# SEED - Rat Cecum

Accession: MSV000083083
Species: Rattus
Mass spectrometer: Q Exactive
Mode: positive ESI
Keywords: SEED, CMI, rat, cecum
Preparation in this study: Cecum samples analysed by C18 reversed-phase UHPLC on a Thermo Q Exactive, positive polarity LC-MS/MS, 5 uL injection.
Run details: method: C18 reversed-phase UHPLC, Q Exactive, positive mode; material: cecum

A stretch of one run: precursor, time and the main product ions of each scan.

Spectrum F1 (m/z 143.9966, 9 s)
strong (>30%): 122.0191 120.0234 84.9597
medium (5-30%): 121.9660 102.9701 97.0075
weak (<5%): 120.9807 102.0129 78.9971

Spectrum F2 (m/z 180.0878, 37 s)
strong (>30%): 180.0877
medium (5-30%): 137.0593 134.0964 80.0494
weak (<5%): 161.0430 155.9741 152.0702 110.0350 101.0599 81.0334 56.9651

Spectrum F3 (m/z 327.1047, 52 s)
strong (>30%): 327.1033
medium (5-30%): 318.0605 240.1373 213.1237 168.8498

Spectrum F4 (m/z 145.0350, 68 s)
strong (>30%): 122.0190
medium (5-30%): 121.9660 97.0074 84.9597
weak (<5%): 118.0647 104.0084

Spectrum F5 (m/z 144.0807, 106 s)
strong (>30%): 144.0806 122.0191 84.9597
medium (5-30%): 121.9661 120.0233 102.9702 97.0077
weak (<5%): 120.9807 104.0082 78.9972

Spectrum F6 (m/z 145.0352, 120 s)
strong (>30%): 122.0191
medium (5-30%): 121.9660 97.0075 84.9597
weak (<5%): 104.0086 62.9294

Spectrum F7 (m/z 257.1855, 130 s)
strong (>30%): 257.1858
medium (5-30%): 140.0679
weak (<5%): 175.9829 84.0806

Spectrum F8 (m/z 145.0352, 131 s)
strong (>30%): 122.0191
medium (5-30%): 121.9660 97.0076 84.9597
weak (<5%): 104.0086 78.9972

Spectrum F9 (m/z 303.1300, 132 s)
strong (>30%): 303.1327 285.1221 195.0912
weak (<5%): 225.1002 70.0654 63.0813

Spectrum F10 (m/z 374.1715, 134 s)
strong (>30%): 374.1704 274.1176
medium (5-30%): 84.0806
weak (<5%): 274.3411

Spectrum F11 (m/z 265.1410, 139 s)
strong (>30%): 265.1399
medium (5-30%): 222.7796 204.1397 89.0663 84.0806 83.0479 65.9292

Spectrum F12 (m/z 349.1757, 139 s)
strong (>30%): 349.1762
medium (5-30%): 231.1129 101.0602 84.0810
weak (<5%): 80.0591

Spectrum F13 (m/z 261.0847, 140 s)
strong (>30%): 261.0846
medium (5-30%): 120.0804
weak (<5%): 72.9021 62.0608

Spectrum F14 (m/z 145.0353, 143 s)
strong (>30%): 122.0191
medium (5-30%): 128.0490 121.9661 97.0076 84.9596
weak (<5%): 104.0086 62.9294

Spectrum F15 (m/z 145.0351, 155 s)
strong (>30%): 122.0190
medium (5-30%): 121.9659 97.0074 84.9597
weak (<5%): 128.0492 104.0085 103.9555 62.9294

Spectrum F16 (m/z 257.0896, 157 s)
strong (>30%): 257.0890 198.0521
medium (5-30%): 207.8320 140.0687 85.0649
weak (<5%): 84.1094

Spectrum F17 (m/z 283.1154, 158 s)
strong (>30%): 283.1148
medium (5-30%): 239.1300 237.1987 84.0810 83.8650

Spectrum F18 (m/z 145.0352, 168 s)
strong (>30%): 122.0190
medium (5-30%): 121.9660 97.0074 84.9596
weak (<5%): 117.0697 104.0088 62.9296

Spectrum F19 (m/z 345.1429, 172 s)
strong (>30%): 345.1427 204.0640
medium (5-30%): 289.1576 216.1741 193.8699 115.0366 114.0679 91.9105 84.0809 57.0884 54.9976 54.9725 51.9334

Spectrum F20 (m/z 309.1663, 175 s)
strong (>30%): 309.1665
weak (<5%): 291.1596 264.1043 118.0857 91.9096 70.0652

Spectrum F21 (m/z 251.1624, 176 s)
strong (>30%): 251.1605
medium (5-30%): 215.1432 179.1064 173.1324 159.0806 150.1275 145.0998 135.0802 131.0843 107.0852 64.0489
weak (<5%): 63.9334

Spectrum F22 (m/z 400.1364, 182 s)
strong (>30%): 400.1354
medium (5-30%): 296.2181 94.0928 84.0810 68.9895

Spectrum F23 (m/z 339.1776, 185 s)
strong (>30%): 339.1789
medium (5-30%): 145.9930
weak (<5%): 59.0219

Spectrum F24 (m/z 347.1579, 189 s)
strong (>30%): 347.1563 204.0632
medium (5-30%): 273.1036 215.9919 184.9846 148.0731 147.0802 114.9743 114.0186 61.9252

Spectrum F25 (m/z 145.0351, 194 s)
strong (>30%): 122.0191
medium (5-30%): 121.9660 97.0076 84.9596
weak (<5%): 117.0699 104.0085 103.9554 78.9972 62.9294

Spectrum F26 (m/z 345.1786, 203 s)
strong (>30%): 345.1778 327.1664
medium (5-30%): 328.1692 231.9092 213.8591 202.0833 190.0841 178.0832 162.0861 91.9137
weak (<5%): 59.9483

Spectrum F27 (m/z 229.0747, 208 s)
strong (>30%): 229.0743
medium (5-30%): 217.0755 194.0409 187.1117 167.1809 121.1014 70.0654 69.9126
weak (<5%): 83.0577

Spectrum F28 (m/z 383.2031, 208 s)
strong (>30%): 383.2040 229.0745
medium (5-30%): 328.8835 247.0846 230.2436 226.0457 222.9663 139.8805 57.0353

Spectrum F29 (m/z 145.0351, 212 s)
strong (>30%): 122.0190
medium (5-30%): 121.9659 97.0075 84.9597 62.9293
weak (<5%): 117.0699 104.0084 103.9553

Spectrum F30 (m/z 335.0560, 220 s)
strong (>30%): 335.0597
medium (5-30%): 210.1121
weak (<5%): 317.2237 272.9404 188.9677
